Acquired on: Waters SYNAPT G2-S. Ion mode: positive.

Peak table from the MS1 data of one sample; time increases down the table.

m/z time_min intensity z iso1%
715.304 13.02 4.3e2 - -
471.173 13.02 6.5e2 - -
486.185 13.02 6.3e2 - -
906.248 13.02 6.1e2 - -
447.131 13.03 5.1e2 - -
268.295 13.03 4.7e2 - -
595.253 13.03 4.6e2 - -
374.139 13.03 4.5e2 - -
457.155 13.03 4.5e2 - -
533.227 13.03 4.3e2 - -
362.365 13.03 9.0e2 - -
502.195 13.03 5.1e2 - -
719.317 13.03 4.6e2 - -
611.176 13.03 4.5e2 - -
634.444 13.03 4.4e2 - -
241.269 13.03 5.6e2 - -
515.208 13.03 5.5e2 - -
591.270 13.03 5.2e2 - -
175.117 13.04 6.6e2 - -
660.239 13.04 4.5e2 - -
834.228 13.07 7.9e2 - -
414.170 13.07 7.0e2 - -
647.300 13.07 5.7e2 - -
505.230 13.07 5.1e2 - -
670.259 13.07 4.5e2 - -
400.137 13.07 6.7e2 - -
502.193 13.07 5.8e2 - -
544.164 13.07 5.2e2 - -
627.282 13.07 4.4e2 - -
295.125 13.07 4.4e2 - -
533.241 13.08 6.0e2 - -
296.290 13.08 5.4e2 - -
422.192 13.08 4.8e2 - -
304.081 13.09 5.1e2 - -
561.193 13.09 4.5e2 - -
644.269 13.09 5.0e2 - -
434.193 13.10 4.8e2 - -
646.320 13.10 4.4e2 - -
59.060 13.10 7.9e2 - -
599.229 13.10 7.2e2 - -
416.152 13.10 5.1e2 - -
462.187 13.11 8.3e2 - -
557.221 13.11 6.0e2 - -
453.184 13.11 5.0e2 - -
518.167 13.11 4.5e2 - -
422.186 13.11 6.2e2 - -
330.096 13.11 4.7e2 - -
275.090 13.11 4.6e2 - -
648.287 13.11 4.4e2 - -
560.239 13.12 4.8e2 - -
686.196 13.13 6.0e2 - -
670.264 13.14 6.0e2 - -
462.181 13.14 6.5e2 - -
416.150 13.14 5.3e2 - -
616.253 13.14 5.1e2 1 44
361.139 13.14 4.9e2 - -
573.231 13.15 7.7e2 - -
718.339 13.15 5.8e2 - -
258.276 13.15 5.0e2 - -
832.233 13.15 8.1e2 - -
324.143 13.15 6.5e2 - -
467.227 13.15 4.4e2 - -
685.193 13.16 8.9e2 - -
627.272 13.16 4.5e2 - -
515.208 13.17 5.5e2 - -
790.352 13.17 5.1e2 - -
908.242 13.17 4.9e2 - -
687.288 13.17 4.5e2 - -
635.302 13.18 5.2e2 - -
551.247 13.18 4.7e2 - -
375.096 13.18 6.1e2 - -
397.136 13.19 4.8e2 - -
785.335 13.19 5.4e2 - -
816.390 13.20 5.6e2 - -
270.141 13.20 4.8e2 - -
324.143 13.20 4.6e2 - -
375.093 13.21 8.5e2 - -
702.306 13.21 4.5e2 - -
833.232 13.21 8.5e2 - -
462.185 13.21 7.0e2 - -
682.346 13.21 4.4e2 - -
506.211 13.21 8.3e2 - -
258.274 13.21 6.6e2 - -
345.084 13.22 5.2e2 - -
405.162 13.22 4.7e2 - -
647.297 13.22 4.6e2 - -
611.175 13.22 4.4e2 - -
556.243 13.22 7.2e2 - -
833.228 13.23 8.3e2 - -
349.325 13.23 4.7e2 - -
631.278 13.23 4.6e2 - -
147.009 13.23 4.6e2 - -
240.229 13.23 8.1e2 - -
286.307 13.23 6.3e2 - -
616.251 13.23 5.8e2 - -
576.262 13.23 5.2e2 - -
648.273 13.23 4.9e2 - -
329.101 13.23 6.8e2 - -
378.160 13.23 5.3e2 - -
400.138 13.24 6.6e2 - -
523.230 13.24 4.7e2 - -
816.379 13.24 4.7e2 - -
303.084 13.24 4.6e2 - -
422.190 13.25 6.9e2 - -
416.157 13.25 5.2e2 - -
324.142 13.25 4.7e2 - -
439.213 13.25 4.6e2 - -
296.290 13.25 4.3e2 - -
741.299 13.25 6.8e2 - -
686.199 13.25 5.7e2 1 66
577.246 13.26 8.0e2 - -
557.227 13.26 5.4e2 - -
329.107 13.26 5.7e2 - -
452.200 13.27 5.6e2 - -
295.124 13.27 5.4e2 - -
471.177 13.27 5.3e2 - -
533.218 13.27 4.6e2 - -
576.268 13.27 4.5e2 - -
505.222 13.28 5.4e2 - -
246.076 13.28 4.4e2 - -
648.283 13.28 7.2e2 - -
489.201 13.28 5.4e2 - -
518.169 13.28 5.0e2 - -
493.231 13.30 6.6e2 - -
175.117 13.30 5.6e2 - -
506.204 13.33 4.9e2 - -
719.320 13.33 5.9e2 - -
347.309 13.33 4.5e2 - -
659.242 13.34 6.2e2 - -
560.221 13.34 5.5e2 - -
409.175 13.34 8.4e2 - -
524.218 13.34 5.2e2 - -
242.281 13.34 4.9e2 - -
487.500 13.35 6.6e2 - -
599.227 13.35 5.3e2 - -
296.291 13.35 5.0e2 - -
714.294 13.35 7.4e2 - -
610.176 13.35 7.4e2 - -
268.296 13.35 4.9e2 - -
434.194 13.35 5.0e2 - -
275.091 13.36 5.9e2 - -
551.263 13.36 5.3e2 - -
557.221 13.36 5.2e2 - -
621.279 13.36 4.9e2 - -
685.189 13.36 6.7e2 - -
453.182 13.37 4.9e2 - -
480.212 13.37 6.4e2 - -
595.258 13.37 4.8e2 - -
418.147 13.37 4.4e2 - -
687.288 13.37 5.2e2 - -
715.299 13.38 5.1e2 - -
551.244 13.38 4.8e2 - -
515.205 13.39 4.9e2 - -
503.209 13.39 4.7e2 - -
574.236 13.39 4.6e2 - -
345.082 13.39 4.3e2 - -
686.190 13.39 7.6e2 - -
324.149 13.39 7.5e2 - -
701.298 13.39 4.5e2 - -
505.228 13.40 5.4e2 - -
183.082 13.40 4.7e2 - -
397.140 13.40 4.5e2 - -
180.996 13.40 4.4e2 - -
604.275 13.40 7.4e2 - -
730.275 13.40 6.6e2 - -
462.183 13.40 6.1e2 - -
228.087 13.40 4.8e2 - -
659.246 13.40 5.9e2 - -
545.218 13.40 5.5e2 - -
241.269 13.40 5.4e2 - -
635.300 13.41 5.4e2 - -
573.236 13.41 5.9e2 - -
671.320 13.41 4.7e2 - -
706.337 13.41 4.5e2 - -
329.101 13.42 6.9e2 - -
544.165 13.42 5.9e2 - -
701.308 13.42 5.4e2 - -
576.264 13.42 4.7e2 - -
493.220 13.42 6.0e2 - -
906.251 13.42 5.6e2 - -
515.535 13.42 4.8e2 - -
324.144 13.42 7.6e2 - -
533.235 13.42 7.2e2 - -
435.173 13.43 7.1e2 - -
615.203 13.44 5.9e2 - -
505.231 13.44 5.3e2 - -
246.076 13.45 4.5e2 - -
221.008 13.45 5.4e2 - -
659.236 13.45 8.4e2 - -
604.278 13.45 5.5e2 - -
908.247 13.45 4.8e2 - -
352.211 13.45 4.6e2 - -
758.202 13.47 8.9e2 - -
488.204 13.48 9.1e2 - -
670.261 13.48 6.4e2 - -
467.228 13.48 5.4e2 - -
276.085 13.48 4.7e2 - -
686.234 13.48 6.7e2 - -
485.198 13.48 6.2e2 - -
621.285 13.48 5.8e2 - -
